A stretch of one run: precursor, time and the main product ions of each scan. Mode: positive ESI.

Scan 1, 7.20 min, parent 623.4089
125.9916 = 181; 165.0891 = 999; 242.2868 = 155; 269.9345 = 223; 289.9481 = 192; 331.9522 = 230; 373.9651 = 124; 393.9748 = 153; 415.9700 = 283; 427.3595 = 672; 428.3544 = 164; 455.9815 = 354; 457.9806 = 153; 475.9865 = 298; 477.9853 = 192; 540.0019 = 371; 558.0280 = 119; 605.4028 = 173; 621.3883 = 181; 623.4116 = 391

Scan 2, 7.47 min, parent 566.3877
151.0742 = 40; 165.0913 = 999; 166.0938 = 120; 167.0964 = 41; 179.1076 = 52; 191.1060 = 93; 205.1229 = 61; 358.2897 = 39; 359.2793 = 61; 371.2940 = 43; 427.3557 = 621; 427.4038 = 49; 428.3573 = 267; 429.3636 = 48; 445.3641 = 102; 548.3730 = 65; 566.3871 = 39

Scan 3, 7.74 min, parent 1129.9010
135.1171 = 29; 149.1323 = 38; 163.1485 = 34; 169.1228 = 30; 177.1635 = 39; 195.1379 = 36; 209.1537 = 43; 223.1689 = 29; 245.2266 = 27; 249.1846 = 39; 263.2003 = 37; 323.2736 = 71; 341.2852 = 164; 342.2873 = 32; 359.2965 = 999; 360.2987 = 290; 361.3013 = 28; 735.5924 = 84; 736.5953 = 45; 753.6052 = 423; 754.6071 = 262; 755.6078 = 51

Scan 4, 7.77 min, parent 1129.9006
135.1158 = 53; 149.1334 = 50; 163.1477 = 84; 169.1219 = 51; 195.1378 = 47; 209.1537 = 49; 231.2098 = 35; 245.2260 = 45; 249.1837 = 67; 263.1994 = 62; 277.2140 = 47; 323.2729 = 77; 341.2846 = 140; 342.2889 = 47; 359.2946 = 999; 360.2983 = 302; 361.3007 = 46; 735.5930 = 62; 736.5957 = 44; 753.6030 = 408; 754.6077 = 202; 755.6064 = 48

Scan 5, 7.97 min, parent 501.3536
125.0313 = 156; 177.1107 = 90; 359.2099 = 69; 397.2746 = 61; 485.3508 = 68; 499.2931 = 53; 499.3388 = 204; 499.3751 = 107; 501.3538 = 999

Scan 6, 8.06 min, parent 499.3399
481.3302 = 59; 497.3526 = 63; 499.3401 = 999

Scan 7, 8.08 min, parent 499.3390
165.0926 = 44; 317.2455 = 65; 481.3237 = 85; 499.3361 = 999

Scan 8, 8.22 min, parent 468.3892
133.0856 = 157; 166.0956 = 54; 168.0341 = 45; 169.0231 = 52; 169.1965 = 61; 177.1132 = 155; 178.1122 = 85; 195.1208 = 57; 213.2198 = 94; 239.1489 = 93; 257.2482 = 240; 283.1750 = 187; 294.3201 = 43; 301.2710 = 48; 302.2821 = 40; 322.2388 = 38; 363.3128 = 58; 451.3634 = 999; 452.3683 = 253; 453.3675 = 74; 466.3287 = 140; 468.3871 = 171

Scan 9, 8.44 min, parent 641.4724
122.0607 = 37; 174.0607 = 48; 205.1239 = 27; 220.0372 = 75; 274.0666 = 97; 299.2592 = 40; 306.2866 = 29; 321.2359 = 56; 343.2220 = 999; 344.2259 = 169; 345.2040 = 100; 346.2149 = 30; 621.4691 = 42

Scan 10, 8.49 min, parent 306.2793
111.0795 = 104; 135.1160 = 137; 136.1179 = 64; 164.1485 = 103; 219.2088 = 436; 220.2109 = 88; 237.2213 = 626; 238.2256 = 135; 269.2482 = 999; 270.2502 = 391

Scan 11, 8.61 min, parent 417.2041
159.0224 = 88; 185.0350 = 61; 200.0603 = 82; 215.0876 = 111; 217.0835 = 77; 241.0994 = 54; 295.1843 = 53; 297.1636 = 856; 298.1666 = 137; 299.1606 = 164; 300.1657 = 69; 325.1570 = 139; 327.1585 = 132; 343.1700 = 299; 344.1735 = 104; 345.1666 = 139; 399.1934 = 100; 400.1958 = 68; 401.1871 = 84; 417.2073 = 999

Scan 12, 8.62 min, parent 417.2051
159.0256 = 51; 163.0175 = 61; 173.0380 = 84; 186.0523 = 64; 187.0542 = 58; 199.0524 = 87; 201.0724 = 64; 215.0871 = 58; 241.0995 = 70; 297.1633 = 800; 298.1651 = 174; 299.1642 = 172; 300.1685 = 48; 325.1574 = 272; 326.1664 = 64; 327.1573 = 105; 343.1681 = 461; 344.1729 = 81; 345.1679 = 134; 399.1927 = 128; 401.1936 = 54; 417.2061 = 999

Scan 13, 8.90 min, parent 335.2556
333.1460 = 75; 333.2354 = 67; 335.2541 = 999

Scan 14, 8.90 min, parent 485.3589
165.0858 = 45; 482.4012 = 66; 483.3427 = 129; 483.3926 = 41; 485.3595 = 999

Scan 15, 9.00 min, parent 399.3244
107.0865 = 55; 109.1031 = 94; 121.1027 = 98; 123.1139 = 54; 135.1154 = 52; 161.1312 = 67; 163.1228 = 63; 173.0972 = 84; 189.1633 = 84; 213.1721 = 52; 245.2202 = 73; 381.3166 = 95; 382.3177 = 117; 399.3269 = 999

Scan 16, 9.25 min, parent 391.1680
120.0807 = 175; 123.0432 = 144; 131.0868 = 90; 146.9865 = 80; 161.0017 = 81; 166.0839 = 169; 171.0249 = 109; 173.0030 = 71; 175.0164 = 95; 189.0332 = 78; 192.9945 = 87; 199.0134 = 68; 213.0340 = 66; 215.0090 = 78; 255.0400 = 74; 265.0638 = 114; 279.0967 = 79; 293.1178 = 78; 373.1544 = 82; 375.3220 = 130; 389.2628 = 91; 391.1684 = 999

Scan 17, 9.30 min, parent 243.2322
97.0644 = 58; 101.0600 = 61; 103.0768 = 79; 121.1015 = 75; 149.1303 = 133; 153.1271 = 89; 167.1423 = 50; 173.1522 = 77; 185.1519 = 49; 187.1693 = 112; 205.1952 = 67; 209.1923 = 72; 223.2032 = 83; 243.2333 = 999

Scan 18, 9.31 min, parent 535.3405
142.0259 = 195; 165.0891 = 385; 295.0923 = 348; 337.1744 = 258; 355.1988 = 239; 411.2187 = 165; 422.2496 = 206; 436.2609 = 245; 437.2687 = 601; 465.3008 = 219; 494.2598 = 208; 508.2523 = 243; 509.2927 = 999; 510.2965 = 309; 522.2618 = 226

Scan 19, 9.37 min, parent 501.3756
206.0596 = 45; 499.3718 = 39; 501.3756 = 999

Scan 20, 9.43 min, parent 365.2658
163.0179 = 50; 199.0515 = 48; 225.0682 = 56; 305.2411 = 84; 349.1619 = 80; 365.2669 = 999

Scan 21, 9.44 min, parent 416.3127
121.0992 = 50; 132.1024 = 34; 247.2419 = 40; 265.2574 = 52; 266.2556 = 57; 299.1783 = 79; 327.1676 = 47; 339.2834 = 36; 345.1952 = 82; 413.3207 = 262; 414.3250 = 489; 416.3129 = 999

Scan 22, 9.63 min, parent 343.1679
109.0976 = 50; 130.9958 = 53; 134.9854 = 73; 145.0052 = 87; 149.0026 = 46; 159.0226 = 87; 173.0395 = 60; 186.0440 = 71; 187.0576 = 57; 191.0476 = 80; 213.0782 = 50; 215.0378 = 46; 227.0863 = 86; 231.1012 = 53; 297.1645 = 315; 298.1667 = 73; 299.1670 = 71; 325.1613 = 123; 326.1651 = 47; 327.1551 = 85; 327.2885 = 67; 343.1675 = 999

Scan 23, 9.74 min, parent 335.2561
298.2829 = 27; 335.2562 = 999

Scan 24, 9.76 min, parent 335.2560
333.2326 = 40; 335.2566 = 999

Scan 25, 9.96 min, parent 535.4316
133.1034 = 47; 145.1029 = 50; 165.0880 = 63; 207.1012 = 48; 208.1034 = 43; 225.0431 = 35; 236.2397 = 59; 252.2676 = 144; 256.2618 = 38; 264.2670 = 999; 265.2715 = 155; 282.2785 = 156; 366.3690 = 50; 473.3966 = 50; 495.3794 = 140; 496.3850 = 35; 502.5005 = 141; 520.5079 = 527; 521.5109 = 81; 533.4037 = 37; 535.4305 = 624

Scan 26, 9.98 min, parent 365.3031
363.2863 = 150; 365.3036 = 999

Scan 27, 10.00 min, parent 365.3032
363.2868 = 923; 365.3016 = 999

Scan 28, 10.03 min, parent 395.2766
132.1007 = 366; 349.1873 = 62; 350.3423 = 92; 377.3242 = 57; 395.2750 = 999

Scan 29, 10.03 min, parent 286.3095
271.2445 = 94; 284.2945 = 999; 286.3107 = 631

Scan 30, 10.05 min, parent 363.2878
131.0014 = 18; 363.2876 = 999

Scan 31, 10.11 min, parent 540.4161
142.0262 = 153; 143.0287 = 27; 247.2397 = 45; 252.2677 = 98; 253.2735 = 36; 264.2688 = 999; 265.2696 = 174; 266.2670 = 22; 282.2785 = 116; 283.2805 = 46; 436.2498 = 27; 450.2391 = 24; 490.4921 = 30; 496.3890 = 28; 502.4996 = 49; 504.5047 = 22; 520.5079 = 454; 521.5125 = 217; 522.5192 = 51; 537.2806 = 84; 538.2866 = 60; 540.4171 = 22

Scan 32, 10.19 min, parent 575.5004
101.0719 = 121; 207.1061 = 58; 247.2392 = 135; 265.2577 = 50; 297.2796 = 267; 573.4094 = 70; 575.4987 = 999

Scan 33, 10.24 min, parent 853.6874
381.2974 = 331; 382.3007 = 78; 383.3085 = 12; 495.3813 = 999; 496.3846 = 344; 497.3862 = 60

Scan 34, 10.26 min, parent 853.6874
381.2974 = 281; 382.3003 = 91; 383.3051 = 11; 495.3812 = 999; 496.3834 = 300; 497.3871 = 67

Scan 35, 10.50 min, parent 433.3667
123.0785 = 66; 135.0793 = 36; 151.0753 = 999; 152.0807 = 140; 153.0771 = 37; 163.1100 = 44; 165.0898 = 52; 177.0923 = 42; 191.1066 = 145; 192.1096 = 35; 205.1209 = 103; 365.3018 = 26; 390.1364 = 28; 415.3589 = 89; 416.3585 = 49; 433.3623 = 93

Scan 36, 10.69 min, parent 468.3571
165.0898 = 171; 166.0956 = 73; 167.0954 = 44; 186.0608 = 86; 466.4316 = 110; 466.5332 = 231; 468.3576 = 999

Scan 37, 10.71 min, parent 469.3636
165.0927 = 116; 167.1008 = 58; 186.0682 = 52; 466.5288 = 168; 467.3815 = 55; 467.5346 = 232; 469.3618 = 999

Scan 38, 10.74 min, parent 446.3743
109.1016 = 103; 137.0985 = 68; 139.0752 = 75; 165.0911 = 999; 166.0919 = 188; 188.0437 = 96; 190.0967 = 99; 203.1068 = 69; 205.1251 = 98; 427.3563 = 287; 428.3606 = 526; 429.3628 = 287; 446.3730 = 171

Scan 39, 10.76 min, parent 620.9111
175.1321 = 503; 181.1241 = 290; 264.2643 = 728; 337.2827 = 271; 353.9612 = 244; 477.9734 = 416; 540.0020 = 999; 558.0176 = 576; 605.4783 = 267; 617.4574 = 336; 618.4514 = 385; 618.5187 = 297; 620.9108 = 968

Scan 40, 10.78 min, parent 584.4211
119.0845 = 49; 143.0843 = 49; 145.1005 = 44; 157.0997 = 43; 159.1144 = 56; 165.0924 = 46; 175.1478 = 44; 203.1425 = 56; 221.1548 = 53; 227.1174 = 53; 269.1038 = 48; 271.1440 = 59; 286.1292 = 67; 299.1383 = 999; 300.1412 = 182; 301.1539 = 262; 302.1552 = 74; 352.2405 = 90; 353.2390 = 44; 504.3560 = 127; 505.3561 = 53; 584.4189 = 128

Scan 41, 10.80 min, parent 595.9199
121.1030 = 43; 135.1165 = 57; 149.1312 = 77; 163.1490 = 47; 165.1687 = 42; 167.1417 = 39; 181.1622 = 35; 181.1922 = 39; 191.1770 = 47; 209.1896 = 41; 217.0855 = 39; 223.2065 = 39; 247.2414 = 166; 248.2461 = 49; 265.2543 = 164; 297.2791 = 999; 298.2805 = 211; 310.3052 = 42; 377.2087 = 36; 417.3712 = 59; 579.5343 = 71; 593.5905 = 41

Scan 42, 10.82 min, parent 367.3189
135.1159 = 32; 163.1429 = 35; 367.3190 = 999

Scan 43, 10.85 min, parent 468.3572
165.0930 = 186; 166.0968 = 62; 186.0663 = 89; 466.3792 = 55; 466.5322 = 183; 468.3564 = 999

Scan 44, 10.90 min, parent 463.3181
145.0878 = 100; 165.0916 = 305; 165.1219 = 50; 166.0947 = 71; 400.2359 = 87; 423.3035 = 68; 429.3834 = 66; 463.3175 = 999

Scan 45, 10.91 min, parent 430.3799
121.9645 = 54; 137.0937 = 213; 138.1025 = 36; 144.9833 = 53; 162.9653 = 35; 165.0908 = 999; 166.0970 = 106; 205.1253 = 42; 287.1803 = 96; 323.1464 = 59; 428.3013 = 57

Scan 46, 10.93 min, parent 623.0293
161.1313 = 168; 247.9912 = 298; 264.2738 = 160; 265.2739 = 253; 289.9397 = 421; 293.2411 = 160; 309.9472 = 203; 331.9518 = 508; 333.9524 = 170; 351.9577 = 258; 373.9735 = 311; 393.9695 = 381; 413.9728 = 426; 414.9822 = 228; 415.9672 = 215; 455.9870 = 210; 475.9908 = 365; 477.9867 = 235; 540.0019 = 711; 558.0182 = 308; 620.3638 = 160; 623.0267 = 999

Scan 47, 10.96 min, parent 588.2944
229.1322 = 20; 259.1064 = 16; 259.1457 = 14; 273.1238 = 50; 273.1602 = 44; 274.1271 = 16; 288.1464 = 161; 289.1480 = 50; 299.1398 = 14; 301.1546 = 999; 302.1579 = 148; 303.1602 = 10; 515.2675 = 11; 586.2784 = 17; 588.2924 = 217

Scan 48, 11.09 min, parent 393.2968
149.0201 = 87; 393.2964 = 999

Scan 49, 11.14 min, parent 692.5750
121.0993 = 89; 159.1135 = 70; 199.1466 = 79; 213.1621 = 49; 241.1574 = 57; 245.1551 = 75; 248.1743 = 64; 280.2642 = 123; 282.2780 = 210; 283.2650 = 59; 284.2670 = 66; 309.2940 = 65; 337.2555 = 65; 355.2630 = 999; 355.3200 = 83; 356.2633 = 294; 357.2728 = 154; 373.2720 = 223; 374.2784 = 136; 692.5736 = 49

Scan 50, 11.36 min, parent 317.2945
109.0746 = 172; 149.1033 = 73; 247.2206 = 75; 256.1179 = 54; 317.2967 = 999

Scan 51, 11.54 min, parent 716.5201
95.0869 = 21; 184.0708 = 28; 203.1233 = 24; 262.2508 = 62; 264.2681 = 64; 280.2633 = 41; 282.2777 = 136; 283.2805 = 24; 306.2792 = 999; 307.2797 = 214; 308.2920 = 92; 309.2939 = 34; 313.2730 = 285; 314.2768 = 63; 337.2744 = 42; 696.5359 = 62; 697.5203 = 31; 713.5492 = 22

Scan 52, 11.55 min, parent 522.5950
101.0709 = 44; 177.0539 = 154; 270.2766 = 81; 270.3152 = 62; 282.2672 = 54; 310.3099 = 60; 397.3802 = 41; 522.5919 = 999

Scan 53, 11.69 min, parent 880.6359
266.2814 = 113; 272.2580 = 201; 284.2939 = 448; 285.3009 = 55; 520.5046 = 100; 538.5180 = 999; 539.5229 = 270; 540.5263 = 118; 556.5297 = 909; 557.5297 = 606; 558.5347 = 187; 719.5840 = 77; 880.6312 = 108

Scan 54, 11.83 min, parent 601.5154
147.1169 = 55; 186.1251 = 57; 475.3757 = 65; 599.4588 = 118; 601.5142 = 999

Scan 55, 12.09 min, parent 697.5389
158.0834 = 46; 159.1154 = 44; 163.1457 = 43; 165.1167 = 59; 177.0555 = 50; 201.1626 = 124; 201.1897 = 60; 215.1782 = 47; 229.1631 = 51; 243.1724 = 89; 264.2712 = 88; 283.2715 = 101; 292.1878 = 52; 306.2828 = 115; 323.2562 = 215; 339.2660 = 55; 414.3007 = 735; 415.3039 = 194; 416.3093 = 105; 683.5449 = 44; 695.5284 = 55; 697.5392 = 999

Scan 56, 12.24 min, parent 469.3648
205.1261 = 63; 207.0985 = 76; 247.1352 = 39; 466.5051 = 223; 466.5323 = 299; 467.5378 = 240; 469.3638 = 999

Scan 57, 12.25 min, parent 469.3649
118.8545 = 85; 207.0997 = 87; 214.2195 = 32; 247.1334 = 44; 466.5004 = 159; 466.5314 = 382; 467.5348 = 275; 469.3636 = 999

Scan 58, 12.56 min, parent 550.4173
105.0692 = 143; 107.0870 = 235; 119.0854 = 322; 131.0862 = 244; 133.1018 = 167; 144.0932 = 151; 145.1018 = 307; 147.1136 = 165; 155.0858 = 124; 157.1000 = 145; 159.1175 = 229; 171.1154 = 171; 173.1337 = 190; 185.1309 = 237; 208.1251 = 165; 209.1347 = 138; 252.2664 = 176; 264.2693 = 195; 298.3454 = 140; 458.3574 = 234; 459.3580 = 237; 550.4179 = 999

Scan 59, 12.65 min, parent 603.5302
186.1219 = 32; 242.2910 = 32; 298.2785 = 33; 319.2561 = 59; 532.4669 = 38; 601.5149 = 606; 603.5310 = 999

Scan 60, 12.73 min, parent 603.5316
227.0279 = 56; 298.2780 = 44; 537.2911 = 44; 601.5115 = 295; 603.5326 = 999

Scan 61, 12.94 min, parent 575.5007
573.3549 = 115; 573.4866 = 106; 575.4996 = 999

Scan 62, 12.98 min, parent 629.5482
165.0910 = 64; 264.2725 = 30; 275.1591 = 33; 626.4855 = 291; 627.4955 = 242; 627.6226 = 50; 629.5474 = 999

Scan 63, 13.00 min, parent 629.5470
340.2939 = 41; 380.2398 = 64; 585.5279 = 64; 625.4818 = 41; 626.4844 = 251; 627.5005 = 200; 627.5320 = 180; 629.5465 = 999

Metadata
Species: Homo sapiens
Mass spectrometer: maXis
Study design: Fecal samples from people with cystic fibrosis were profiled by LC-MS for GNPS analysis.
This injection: clinical group: cystic fibrosis; material: feces
Data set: CF Fecal study
Accession: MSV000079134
